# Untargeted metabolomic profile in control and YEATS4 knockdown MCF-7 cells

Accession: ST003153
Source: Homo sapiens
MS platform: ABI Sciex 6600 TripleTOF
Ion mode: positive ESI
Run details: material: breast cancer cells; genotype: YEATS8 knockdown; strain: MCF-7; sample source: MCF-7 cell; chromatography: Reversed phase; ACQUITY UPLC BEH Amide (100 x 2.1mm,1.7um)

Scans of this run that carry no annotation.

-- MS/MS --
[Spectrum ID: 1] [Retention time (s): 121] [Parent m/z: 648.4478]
m/z (Th), Rel. Int. [%]
86.0970, 4
98.9882, 4
103.0404, 4
133.0909, 4
184.0802, 100
261.1329, 4
339.2992, 11
412.2171, 4
417.6879, 3
420.8561, 3
421.0349, 3
422.0795, 3
427.1270, 3
464.1440, 3
470.1125, 3
470.8594, 3
472.3824, 4
473.4062, 3
474.7525, 3
475.0649, 3
475.2947, 4
475.4142, 3
476.1959, 3
507.4525, 7
510.4708, 4
631.4116, 4
632.7932, 4
648.4510, 48

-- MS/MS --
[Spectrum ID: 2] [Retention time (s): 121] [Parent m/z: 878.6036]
m/z (Th), Rel. Int. [%]
104.9047, 4
184.0783, 30
346.8401, 4
412.8222, 4
561.9921, 4
621.9023, 4
622.4071, 4
627.5330, 4
628.9526, 4
630.7338, 4
632.1039, 4
633.0194, 4
648.4689, 17
718.4366, 4
732.5863, 13
754.5674, 17
780.5796, 4
782.5991, 4
797.5665, 4
819.5330, 13
820.5391, 4
824.0734, 4
832.5308, 4
839.9150, 4
860.5722, 8
861.5702, 4
875.8607, 4
878.5995, 100

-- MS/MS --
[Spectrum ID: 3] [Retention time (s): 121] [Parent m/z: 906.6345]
m/z (Th), Rel. Int. [%]
123.1335, 20
156.1136, 20
165.1793, 20
175.1401, 20
184.0821, 60
244.2792, 20
376.6697, 20
380.0074, 20
422.3134, 20
425.9428, 20
433.4237, 20
531.8174, 20
545.7234, 20
565.4557, 20
570.1742, 20
581.2275, 20
605.5150, 40
632.0439, 20
663.4711, 20
671.8595, 20
692.4655, 20
705.1636, 20
723.5876, 20
727.3578, 20
733.5642, 20
754.5404, 20
847.5856, 60
878.6120, 100

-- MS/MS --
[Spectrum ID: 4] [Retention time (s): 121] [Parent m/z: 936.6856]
m/z (Th), Rel. Int. [%]
40.0222, 7
152.9724, 7
184.0764, 29
207.2370, 7
231.7718, 7
253.8110, 7
470.9234, 7
473.5499, 7
477.8626, 7
499.0067, 7
537.6769, 15
549.5120, 7
582.4750, 7
605.5461, 7
610.0677, 7
627.6668, 7
663.4638, 15
734.9047, 7
818.4832, 7
837.5096, 7
847.5405, 7
851.5139, 7
874.5094, 7
877.6042, 15
879.5954, 7
881.5638, 7
906.6297, 55
936.6907, 100

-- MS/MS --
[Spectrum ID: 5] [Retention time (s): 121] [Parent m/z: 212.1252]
m/z (Th), Rel. Int. [%]
70.0674, 25
71.0733, 8
77.0417, 17
92.0570, 8
94.0730, 17
97.0791, 8
103.9626, 8
106.0304, 8
108.9973, 8
111.0611, 8
119.0662, 100
121.8425, 8
124.0553, 8
125.0748, 42
131.9584, 8
139.0612, 8
149.8838, 7
150.0559, 7
150.9058, 7
151.1458, 7
152.0456, 17
153.9787, 7
155.0129, 7
156.0662, 8
168.0819, 8
183.0767, 17
193.0982, 8
195.0875, 17

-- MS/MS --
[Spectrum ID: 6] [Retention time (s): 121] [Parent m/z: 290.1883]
m/z (Th), Rel. Int. [%]
56.0499, 17
57.0688, 17
58.0626, 8
60.0442, 17
63.9668, 8
67.0560, 8
69.0734, 8
70.0662, 8
71.0875, 25
73.0116, 8
74.0601, 33
75.9355, 8
83.0381, 8
85.1010, 8
87.0280, 8
88.0760, 25
91.0498, 8
95.0871, 25
96.0502, 8
97.0182, 8
102.0428, 8
104.0701, 17
113.0426, 17
118.0929, 17
122.0862, 33
124.0803, 17
132.0166, 17
242.2516, 100

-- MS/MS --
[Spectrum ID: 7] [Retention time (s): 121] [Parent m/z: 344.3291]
m/z (Th), Rel. Int. [%]
45.0379, 17
60.0508, 17
69.0722, 34
81.0725, 17
91.0552, 17
98.9840, 84
101.0754, 34
101.9647, 17
157.0721, 17
174.9895, 17
179.1127, 17
183.1242, 14
188.0926, 14
194.9992, 14
197.1579, 14
200.1370, 14
202.1821, 14
204.8908, 14
205.7567, 14
241.2508, 17
257.1377, 17
282.2931, 34
284.3037, 100
298.3181, 17
308.3063, 34
318.2809, 17
327.0964, 34
344.3320, 34

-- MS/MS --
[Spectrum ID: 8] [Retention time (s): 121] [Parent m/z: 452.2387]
m/z (Th), Rel. Int. [%]
56.0510, 5
60.9394, 2
86.1035, 2
95.1145, 2
98.0619, 2
98.9868, 2
104.0543, 5
120.0820, 100
132.1022, 5
136.0663, 2
146.0715, 5
171.0704, 2
174.0612, 7
181.0950, 2
233.1753, 5
261.1148, 2
262.1513, 2
276.1709, 2
279.1802, 28
284.2753, 2
303.1289, 2
311.2672, 2
314.7157, 2
338.0474, 2
393.7842, 2
417.0878, 2
435.1575, 2

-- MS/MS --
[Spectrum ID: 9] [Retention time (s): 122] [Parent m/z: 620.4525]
m/z (Th), Rel. Int. [%]
120.0820, 26
184.0821, 100
223.7402, 9
224.7672, 9
230.2531, 9
234.9664, 9
244.8528, 9
246.1762, 9
279.1755, 17
341.2668, 7
345.2349, 7
354.6570, 17
380.0923, 9
398.1832, 9
406.2157, 7
407.7949, 7
411.9860, 7
413.1192, 7
419.2202, 7
421.8225, 7
422.2643, 7
423.9265, 7
426.9498, 7
447.4119, 17
452.5156, 9
479.3538, 9
504.0612, 9
546.1075, 9

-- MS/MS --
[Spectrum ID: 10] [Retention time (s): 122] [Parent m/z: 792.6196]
m/z (Th), Rel. Int. [%]
70.8968, 3
86.0957, 3
104.1145, 3
125.0088, 6
127.0361, 3
131.0897, 3
162.9867, 3
183.1337, 3
184.0821, 100
185.0883, 3
214.1624, 3
239.0099, 3
258.1415, 3
281.9013, 3
320.9417, 3
329.2299, 3
369.2090, 3
391.6731, 3
393.7535, 3
450.2941, 3
480.3297, 3
482.3184, 3
526.3189, 3
544.4765, 3
549.5054, 6
551.5597, 3
651.5611, 46
792.6091, 81

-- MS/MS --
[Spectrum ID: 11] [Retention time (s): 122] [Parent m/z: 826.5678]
m/z (Th), Rel. Int. [%]
55.9784, 15
58.9969, 15
120.0112, 15
183.8305, 15
184.0744, 73
226.2825, 15
262.0558, 15
278.1831, 15
341.7499, 15
345.0913, 15
357.7285, 15
361.2725, 15
514.1448, 15
528.0162, 15
536.0032, 15
541.9282, 15
572.8384, 15
624.9059, 15
627.8992, 15
643.4897, 29
644.8308, 15
649.5179, 15
651.5790, 29
728.5674, 29
741.5487, 44
767.5204, 29
792.6368, 100
794.4857, 29

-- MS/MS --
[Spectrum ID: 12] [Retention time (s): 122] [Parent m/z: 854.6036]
m/z (Th), Rel. Int. [%]
86.0970, 2
184.0783, 37
671.5389, 1
795.5317, 5
826.5483, 3
836.5582, 1
851.9650, 1
854.6005, 100

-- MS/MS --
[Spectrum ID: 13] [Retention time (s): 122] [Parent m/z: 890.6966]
m/z (Th), Rel. Int. [%]
62.9859, 4
107.9785, 4
184.0783, 28
185.0768, 4
205.8777, 4
267.7144, 4
329.0845, 4
335.2471, 4
459.9209, 4
468.3256, 4
478.7601, 4
563.5291, 4
631.1715, 4
666.8165, 4
671.5426, 7
696.0166, 4
734.5884, 4
753.5563, 4
754.5520, 4
772.5590, 4
795.5278, 7
805.5601, 4
832.5917, 4
843.5316, 4
850.1160, 4
851.8788, 4
854.6047, 100
890.6964, 80

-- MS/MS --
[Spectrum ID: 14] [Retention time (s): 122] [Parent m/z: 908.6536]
m/z (Th), Rel. Int. [%]
45.0068, 2
55.0142, 2
137.8293, 2
166.2177, 2
182.0854, 2
184.0783, 31
193.0006, 2
336.3004, 2
395.1798, 2
400.9081, 2
483.3281, 2
491.0925, 2
503.9066, 2
506.1553, 4
546.9519, 2
588.0270, 2
594.4684, 2
642.3708, 4
676.1904, 2
701.3063, 2
725.5775, 2
737.5358, 2
744.4486, 2
796.0987, 2
810.5257, 2
843.6133, 2
890.6921, 11
908.6535, 100

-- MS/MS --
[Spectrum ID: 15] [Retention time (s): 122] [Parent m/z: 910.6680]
m/z (Th), Rel. Int. [%]
40.9072, 2
65.0515, 2
86.0970, 2
87.9916, 2
125.0025, 2
140.8635, 2
147.0396, 2
160.8443, 2
180.1676, 2
184.0802, 55
185.0921, 4
187.8113, 2
213.0020, 2
223.1709, 4
228.9243, 2
252.9095, 2
262.0512, 2
271.1886, 2
316.8059, 2
328.2361, 2
341.2798, 2
383.2690, 2
390.4308, 2
509.3665, 4
849.5711, 4
851.5876, 4
908.6450, 23
910.6669, 100

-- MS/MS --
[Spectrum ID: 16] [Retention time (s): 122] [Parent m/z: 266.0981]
m/z (Th), Rel. Int. [%]
73.0296, 3
103.0403, 3
119.0385, 4
131.0397, 3
136.0678, 100
266.1002, 7

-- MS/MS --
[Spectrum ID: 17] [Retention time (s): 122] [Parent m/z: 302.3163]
m/z (Th), Rel. Int. [%]
42.0357, 15
57.0719, 15
59.0584, 15
60.0464, 100
61.0074, 15
67.0548, 29
69.0687, 15
81.0725, 15
85.1049, 15
88.0786, 29
95.0912, 29
99.0440, 15
99.9342, 15
108.0806, 29
109.1029, 15
111.0847, 15
120.0080, 15
131.0237, 15
136.0645, 96
137.0384, 15
157.0896, 15
170.0627, 15
172.1178, 15
184.9716, 15
222.2605, 15
254.2969, 59
266.2034, 29
284.3036, 29

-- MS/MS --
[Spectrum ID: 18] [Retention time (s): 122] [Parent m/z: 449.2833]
m/z (Th), Rel. Int. [%]
58.0732, 100
59.0659, 100
60.0464, 100
81.9759, 100
85.1023, 100
95.0871, 100
171.1641, 100
229.1730, 100
282.7867, 86
291.7401, 86
292.7227, 86
294.1527, 86
298.1820, 86
299.0052, 86
300.1242, 100
301.1403, 86
301.8699, 86
302.1386, 100
302.6689, 86
305.1630, 86
311.7184, 86
312.2596, 86
313.2736, 100
321.6846, 100
321.7955, 86
324.8760, 86
362.1088, 100
427.3794, 100

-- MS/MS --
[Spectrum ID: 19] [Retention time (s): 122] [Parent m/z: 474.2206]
m/z (Th), Rel. Int. [%]
124.8705, 14
132.0778, 14
154.2002, 14
178.1791, 14
188.0713, 28
214.0595, 14
285.2451, 14
307.6723, 12
307.9558, 14
308.0989, 12
309.3162, 12
313.9829, 12
343.4249, 12
345.3287, 12
345.8564, 12
346.9262, 12
347.2273, 12
348.0318, 12
349.2887, 12
351.7884, 12
360.0125, 14
361.1253, 71
386.1244, 14
456.3590, 14
456.5031, 14
463.2177, 14
465.4344, 14
474.2165, 100

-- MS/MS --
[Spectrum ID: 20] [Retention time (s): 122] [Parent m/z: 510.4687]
m/z (Th), Rel. Int. [%]
59.0616, 12
85.0310, 24
137.1387, 12
157.0403, 12
184.0781, 24
220.9237, 12
265.2572, 12
266.1621, 12
298.7429, 12
311.1975, 12
325.7835, 10
326.1108, 10
327.7574, 10
329.0996, 10
336.7693, 12
337.2853, 24
338.2901, 12
339.3067, 35
360.4259, 10
367.2617, 12
385.1281, 12
401.1161, 24
411.3584, 12
429.1215, 12
474.2165, 24
475.2944, 12
492.3668, 12
510.4705, 100

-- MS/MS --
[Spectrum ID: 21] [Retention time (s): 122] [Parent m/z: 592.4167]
m/z (Th), Rel. Int. [%]
73.9814, 14
150.1522, 14
156.8237, 14
172.8875, 14
184.0781, 100
193.9310, 14
236.0770, 14
244.2614, 14
363.1686, 12
369.1466, 12
371.7840, 12
372.4482, 12
373.4252, 12
374.7517, 12
375.1490, 12
381.9520, 12
383.9348, 12
384.2709, 12
386.7598, 12
390.3972, 12
433.8302, 12
437.5292, 12
439.2300, 12
451.3501, 14
499.4334, 14
510.4864, 28
575.1074, 14
592.4105, 42

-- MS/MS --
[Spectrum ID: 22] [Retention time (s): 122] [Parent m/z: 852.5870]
m/z (Th), Rel. Int. [%]
130.0410, 5
184.0800, 37
223.8977, 5
262.0602, 5
537.5691, 5
577.5163, 5
579.5512, 9
587.4576, 5
592.4139, 5
593.5912, 4
595.7332, 4
597.5697, 4
633.7830, 5
634.7316, 5
652.5475, 5
669.4970, 5
676.1644, 5
711.5593, 5
732.5820, 5
735.4415, 5
754.5978, 5
764.7814, 5
793.5387, 9
820.5184, 5
825.5824, 5
834.6281, 5
849.9393, 5
852.5840, 100

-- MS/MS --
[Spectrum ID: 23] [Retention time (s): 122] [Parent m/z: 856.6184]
m/z (Th), Rel. Int. [%]
86.0944, 2
98.9853, 2
125.0056, 2
160.0343, 1
172.0164, 1
184.0781, 42
185.0825, 1
186.0703, 1
278.2954, 1
283.9601, 1
289.0363, 1
294.7315, 1
310.8976, 1
349.4332, 1
435.1367, 1
437.1707, 2
445.2739, 1
471.4936, 1
477.1253, 1
492.3044, 1
505.1848, 1
754.5863, 2
793.4833, 2
797.5502, 5
838.6036, 2
852.5840, 5
853.9551, 2
856.6226, 100

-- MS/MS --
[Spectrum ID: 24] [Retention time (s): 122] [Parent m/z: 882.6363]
m/z (Th), Rel. Int. [%]
86.0983, 3
102.0825, 1
124.9993, 1
184.0781, 28
186.0761, 1
283.9080, 1
389.7283, 1
465.5709, 1
471.6676, 1
472.7028, 1
483.5163, 1
498.1936, 1
527.1766, 1
530.5669, 1
548.4547, 1
614.5290, 1
620.4168, 1
624.5332, 1
673.5649, 1
732.9891, 1
754.5400, 1
755.5363, 1
758.5717, 1
771.5159, 1
797.5621, 3
823.5445, 3
856.6266, 28
882.6401, 100

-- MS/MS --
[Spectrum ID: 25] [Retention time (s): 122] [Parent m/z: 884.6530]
m/z (Th), Rel. Int. [%]
86.0983, 1
148.9955, 1
184.0800, 30
186.0914, 1
701.5814, 1
797.5779, 1
825.5663, 1
852.5881, 1
881.9096, 1
882.6401, 10
884.6537, 100

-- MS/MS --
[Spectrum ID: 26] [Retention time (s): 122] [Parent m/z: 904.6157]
m/z (Th), Rel. Int. [%]
49.0635, 2
79.0580, 2
184.0800, 12
275.1278, 2
293.0763, 2
438.1497, 2
470.3835, 2
482.1205, 2
604.5536, 2
605.5354, 2
665.1695, 2
721.5321, 2
768.5013, 2
770.5481, 2
780.5988, 7
807.0201, 5
815.5101, 2
819.5848, 5
845.4996, 2
846.5747, 2
849.5992, 2
873.0341, 2
874.6668, 2
884.6454, 100
887.5068, 2
887.7288, 2
897.8571, 2
904.6287, 25

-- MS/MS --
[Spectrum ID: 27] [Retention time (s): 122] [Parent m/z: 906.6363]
m/z (Th), Rel. Int. [%]
76.0286, 14
86.0970, 14
123.9363, 7
136.9825, 7
160.9441, 7
184.0762, 7
208.0206, 7
244.2790, 7
267.7764, 7
313.8734, 7
457.0858, 7
461.1270, 7
544.3450, 7
546.4423, 7
563.2118, 7
567.1342, 7
581.2305, 7
631.5948, 7
657.4067, 7
663.4706, 7
666.1122, 7
723.5380, 7
726.0654, 7
780.5516, 7
781.5768, 7
782.5672, 7
904.6329, 28
906.6376, 100

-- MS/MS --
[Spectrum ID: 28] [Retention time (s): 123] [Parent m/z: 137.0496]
m/z (Th), Rel. Int. [%]
42.0375, 17
46.9988, 17
49.0389, 17
52.0297, 17
53.9581, 17
55.0308, 17
60.0649, 17
65.0141, 17
66.0436, 20
67.0272, 17
68.0366, 20
70.8779, 17
71.9443, 17
77.0429, 17
79.9313, 17
80.0570, 17
82.0421, 40
83.0470, 17
85.9054, 17
92.0570, 40
93.0344, 20
94.0430, 60
95.0446, 20
106.9033, 20
110.0105, 20
119.0416, 20
120.0373, 100
124.8344, 20

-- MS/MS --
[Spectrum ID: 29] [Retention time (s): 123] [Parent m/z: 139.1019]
m/z (Th), Rel. Int. [%]
42.0357, 33
43.0292, 67
45.0284, 29
47.0479, 29
48.9464, 29
51.9395, 29
52.0774, 29
55.0340, 33
56.9679, 100
68.0505, 33
69.0441, 33
70.0285, 33
80.0143, 33
81.0446, 33
83.0662, 33
86.0357, 33
93.0276, 67
94.0361, 67
95.0610, 67
96.0446, 67
97.0416, 33
97.9964, 67
119.0431, 33
120.0404, 67
121.0449, 33
122.0163, 33
123.0991, 33
137.0532, 33

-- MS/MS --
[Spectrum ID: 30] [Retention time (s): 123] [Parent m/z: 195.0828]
m/z (Th), Rel. Int. [%]
45.0360, 100
50.0648, 50
70.0674, 100
84.0812, 50
93.0670, 50
95.0610, 50
105.0731, 50
108.0602, 50
112.0689, 50
115.9705, 43
118.8454, 43
122.0908, 43
122.8778, 43
123.1007, 43
125.0685, 100
125.8823, 43
131.0414, 43
133.1687, 43
134.0589, 43
135.0925, 43
136.1252, 43
138.0190, 43
139.1340, 100
140.9718, 43
142.1389, 43
142.8620, 43
149.0830, 43
163.0458, 50

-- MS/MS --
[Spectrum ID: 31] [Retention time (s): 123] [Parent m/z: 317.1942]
m/z (Th), Rel. Int. [%]
44.0521, 11
58.0572, 11
74.0661, 11
82.9471, 11
86.0957, 99
87.0568, 11
93.0737, 11
95.0898, 11
104.0729, 34
115.0913, 23
119.0953, 34
122.8653, 11
130.0683, 11
143.0855, 100
146.0646, 11
147.0872, 91
150.0592, 11
161.0742, 11
165.0673, 11
170.1891, 11
172.8838, 11
175.1121, 11
180.1750, 23
194.1150, 11
208.1665, 11
209.1186, 11
220.0639, 11
226.1957, 11

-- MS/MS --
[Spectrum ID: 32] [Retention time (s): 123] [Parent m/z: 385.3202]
m/z (Th), Rel. Int. [%]
57.0730, 25
60.0518, 25
67.0514, 25
69.0453, 25
73.0404, 25
78.0118, 25
79.0567, 50
81.0725, 50
84.0438, 50
86.0983, 25
91.0618, 50
93.0710, 25
97.1192, 25
101.0627, 25
105.0745, 25
107.0836, 25
117.0749, 50
119.0876, 25
129.0684, 50
130.0570, 100
131.1250, 25
137.0795, 25
145.1082, 50
147.0855, 50
211.1089, 25
294.1937, 75
295.2094, 50
351.1640, 50

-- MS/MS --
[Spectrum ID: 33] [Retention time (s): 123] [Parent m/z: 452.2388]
m/z (Th), Rel. Int. [%]
53.0514, 2
86.1022, 4
89.0587, 2
98.0618, 4
103.0517, 4
104.0671, 2
120.0866, 100
129.8295, 2
132.1134, 4
133.0860, 2
136.0645, 4
146.0697, 7
146.9117, 2
147.0838, 2
171.1089, 2
174.0629, 9
199.8686, 2
206.8345, 4
220.1306, 2
233.1666, 7
241.2267, 2
251.1245, 2
261.1600, 2
262.1466, 2
279.1824, 26
279.8826, 2
311.2818, 4
321.1379, 7

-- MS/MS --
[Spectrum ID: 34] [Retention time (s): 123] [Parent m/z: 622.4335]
m/z (Th), Rel. Int. [%]
86.0970, 7
89.0613, 7
120.0835, 29
132.1037, 7
145.0998, 7
162.1641, 7
184.0800, 100
211.1844, 7
237.1990, 7
279.1941, 7
311.2447, 7
335.3163, 7
405.4821, 7
408.2830, 6
416.9211, 6
419.4962, 6
419.8503, 7
421.4067, 6
423.3621, 6
424.8063, 6
425.9570, 6
429.6661, 6
430.2693, 6
431.1385, 6
431.8157, 6
434.0908, 6
481.6609, 7
622.4418, 51

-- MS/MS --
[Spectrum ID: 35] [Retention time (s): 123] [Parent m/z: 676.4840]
m/z (Th), Rel. Int. [%]
86.0970, 2
184.0781, 100
535.4922, 2

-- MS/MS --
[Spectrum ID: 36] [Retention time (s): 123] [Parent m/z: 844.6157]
m/z (Th), Rel. Int. [%]
56.9520, 5
86.0983, 5
100.9031, 5
102.0228, 5
127.9548, 5
128.0948, 5
184.0762, 35
220.0785, 5
239.9863, 5
265.1794, 5
276.0960, 5
326.7761, 5
399.3027, 5
411.7747, 5
418.2507, 5
443.3365, 5
513.3418, 5
535.4987, 5
547.9117, 5
553.2373, 5
553.3861, 5
558.3695, 5
585.0179, 5
676.4860, 59
703.5854, 21
785.4831, 16
826.6205, 11
844.6131, 100

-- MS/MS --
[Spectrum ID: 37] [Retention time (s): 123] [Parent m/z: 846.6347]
m/z (Th), Rel. Int. [%]
86.0983, 7
109.9662, 4
131.0768, 4
141.0319, 4
161.8564, 4
184.0781, 34
235.1171, 4
351.7198, 4
361.9564, 4
418.3484, 4
425.2235, 4
515.9689, 4
549.4655, 4
573.4975, 4
573.9520, 4
575.5557, 4
596.0865, 4
663.5068, 4
663.7711, 4
701.9276, 4
703.5706, 4
705.6036, 7
710.9071, 4
726.5351, 7
774.5324, 4
787.4971, 26
844.6131, 23
846.6360, 100

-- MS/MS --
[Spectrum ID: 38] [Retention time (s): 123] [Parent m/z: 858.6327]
m/z (Th), Rel. Int. [%]
105.8901, 2
107.0865, 3
112.0868, 2
176.0562, 2
184.0762, 26
185.0729, 2
193.9505, 2
209.0576, 3
228.0999, 2
262.0329, 2
305.7107, 2
345.6709, 2
346.0185, 2
353.1366, 2
363.2945, 2
365.4030, 2
386.7709, 2
414.6887, 2
474.1951, 2
475.2607, 2
476.7018, 2
594.4099, 2
754.5709, 3
787.5208, 3
799.5637, 5
846.6238, 16
855.9892, 3
858.6351, 100

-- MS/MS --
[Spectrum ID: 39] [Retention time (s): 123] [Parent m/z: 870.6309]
m/z (Th), Rel. Int. [%]
74.9638, 7
99.9384, 7
102.0384, 7
109.0676, 7
126.9078, 7
169.8025, 7
184.0762, 29
236.2303, 7
247.1936, 7
254.9248, 7
270.7998, 7
407.2698, 7
419.2746, 7
475.0616, 7
475.4476, 7
504.3544, 7
544.3286, 7
576.3888, 14
675.5579, 7
687.4484, 7
687.5663, 7
689.8013, 7
729.5991, 22
744.1414, 7
754.5515, 14
769.5536, 14
811.5018, 36
858.6310, 100

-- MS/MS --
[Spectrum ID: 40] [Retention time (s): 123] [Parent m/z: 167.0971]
m/z (Th), Rel. Int. [%]
54.0356, 2
67.0548, 5
81.0472, 100
94.0689, 17
122.0753, 14
139.1042, 8
149.0761, 2
150.0627, 6

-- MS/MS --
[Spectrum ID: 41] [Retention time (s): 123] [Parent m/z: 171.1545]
m/z (Th), Rel. Int. [%]
41.0403, 7
46.0679, 20
55.0559, 33
56.0510, 7
58.0657, 66
59.0541, 13
62.9279, 13
69.0465, 13
70.0674, 13
72.0469, 13
79.0555, 13
80.0520, 20
81.0472, 100
82.0689, 13
86.0539, 7
88.0364, 7
89.0746, 7
90.0468, 7
93.0453, 7
94.0675, 13
96.0846, 20
117.0627, 13
121.0804, 13
122.0722, 26
143.0654, 13
145.0829, 13
149.0761, 13
150.0506, 13

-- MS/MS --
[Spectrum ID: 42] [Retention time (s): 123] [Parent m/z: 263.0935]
m/z (Th), Rel. Int. [%]
55.0444, 13
58.0679, 25
69.0722, 25
70.0638, 13
80.8967, 13
86.0096, 100
97.0638, 13
100.0213, 25
111.0210, 13
118.0730, 13
130.0683, 51
132.0197, 51
143.0788, 13
144.0605, 13
148.0278, 13
158.0900, 13
159.0988, 13
162.0407, 13
165.0673, 13
174.0444, 92
176.0600, 25
190.0772, 25
192.0431, 13
203.0902, 13
217.0865, 13
219.0852, 13
235.0934, 13
263.0895, 13

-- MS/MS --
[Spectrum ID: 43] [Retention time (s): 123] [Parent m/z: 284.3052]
m/z (Th), Rel. Int. [%]
45.0341, 13
57.0348, 13
67.0525, 26
69.0663, 13
86.0070, 13
89.0573, 13
105.0400, 26
109.1029, 13
119.0401, 13
119.1597, 13
125.0606, 13
132.0149, 26
133.0584, 13
136.0645, 100
150.0627, 13
152.0577, 13
165.0745, 13
174.0407, 26
183.0842, 13
192.0489, 13
197.0612, 13
199.1559, 13
209.0678, 13
210.0667, 13
211.0946, 26
221.0616, 13
239.0793, 26
266.2906, 65

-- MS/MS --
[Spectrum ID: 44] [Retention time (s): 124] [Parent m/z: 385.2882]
m/z (Th), Rel. Int. [%]
57.0359, 33
67.0560, 67
79.0555, 33
81.0813, 33
84.0464, 33
86.0996, 33
91.0578, 33
93.0738, 33
95.0871, 67
99.0706, 33
105.0818, 33
107.0894, 33
117.0794, 33
119.0907, 67
121.0665, 67
123.1225, 33
129.0685, 33
130.0555, 100
131.0945, 67
136.0645, 33
143.0502, 33
147.0770, 100
185.1322, 33
194.1267, 33
213.1681, 33
293.1918, 67
295.2215, 100
385.2937, 67

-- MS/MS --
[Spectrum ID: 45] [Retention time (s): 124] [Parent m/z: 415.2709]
m/z (Th), Rel. Int. [%]
70.0674, 27
86.0983, 19
134.0849, 27
141.1071, 31
157.1354, 3
169.1019, 100
185.1360, 8
229.1624, 14
247.1760, 15
254.1894, 2
282.1867, 11
300.2021, 8

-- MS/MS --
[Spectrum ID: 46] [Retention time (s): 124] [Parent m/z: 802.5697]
m/z (Th), Rel. Int. [%]
70.0674, 7
86.1048, 2
134.0882, 2
141.1071, 7
144.0690, 2
157.1495, 2
158.1271, 2
169.1037, 20
180.1958, 2
184.0782, 15
185.0825, 5
215.2558, 2
229.1560, 5
247.1760, 4
254.1916, 2
258.7921, 2
280.0566, 2
282.1915, 5
300.2070, 4
328.1902, 2
341.9680, 2
379.2432, 2
397.2693, 2
415.2584, 4
619.4896, 7
675.4667, 4
743.4976, 12
802.5748, 100

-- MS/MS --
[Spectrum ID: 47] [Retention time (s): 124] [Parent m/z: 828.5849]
m/z (Th), Rel. Int. [%]
60.0780, 1
86.1048, 1
140.1654, 1
146.9815, 1
166.9341, 1
184.0801, 23
189.9532, 1
203.0522, 1
205.7889, 1
219.8388, 1
249.7856, 1
291.0061, 1
349.9773, 1
352.2525, 1
378.7207, 2
542.3403, 1
605.4387, 1
619.4756, 1
623.4941, 1
645.5302, 4
683.4196, 1
743.5052, 3
769.5031, 12
802.5589, 13
803.0845, 2
810.6254, 2
826.0026, 2
828.5896, 100

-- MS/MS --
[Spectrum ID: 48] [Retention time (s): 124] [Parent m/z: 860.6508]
m/z (Th), Rel. Int. [%]
86.0970, 1
184.0820, 34
647.5385, 1
771.5199, 2
816.5782, 1
830.6135, 44
860.6543, 100

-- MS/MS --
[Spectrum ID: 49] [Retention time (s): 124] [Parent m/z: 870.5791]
m/z (Th), Rel. Int. [%]
93.1199, 3
184.0820, 20
213.9156, 3
220.2516, 3
268.3194, 6
372.1689, 3
392.2405, 3
444.0471, 3
455.3539, 6
622.2420, 3
678.1393, 3
687.5074, 6
729.6182, 12
752.5610, 3
754.5516, 3
769.4797, 3
780.5871, 3
796.5425, 3
802.5669, 3
811.5099, 12
835.5419, 3
836.5985, 6
852.5759, 6
860.4894, 3
860.6419, 100
861.0996, 3
867.8431, 3
870.5860, 57

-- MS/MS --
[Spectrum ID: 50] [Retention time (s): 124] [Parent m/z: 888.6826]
m/z (Th), Rel. Int. [%]
166.0238, 3
184.0820, 41
184.1907, 3
185.0691, 3
206.9801, 6
262.0670, 3
264.0569, 3
470.1306, 6
615.2365, 2
615.9757, 3
637.6774, 3
683.6106, 3
687.4595, 3
708.3465, 3
729.5916, 6
752.5571, 3
803.5506, 6
804.5787, 3
808.6180, 6
811.4979, 3
828.5693, 3
829.5324, 3
830.6216, 6
831.5778, 3
838.6891, 3
870.5901, 14
885.9293, 3
888.6880, 100

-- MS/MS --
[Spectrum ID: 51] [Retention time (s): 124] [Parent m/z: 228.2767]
m/z (Th), Rel. Int. [%]
81.0459, 50
85.0919, 50
95.0885, 100
108.0850, 50
121.1083, 100
124.9004, 43
127.0424, 50
128.1123, 43
128.8291, 43
133.1557, 43
135.1497, 43
137.0499, 43
138.0636, 43
138.9998, 43
143.0603, 43
144.0740, 100
144.1803, 43
151.0024, 43
156.9223, 43
158.0758, 43
158.8170, 43
168.0654, 43
173.0724, 43
173.8887, 43
174.8983, 43
177.0647, 43
177.8322, 43
179.1691, 43
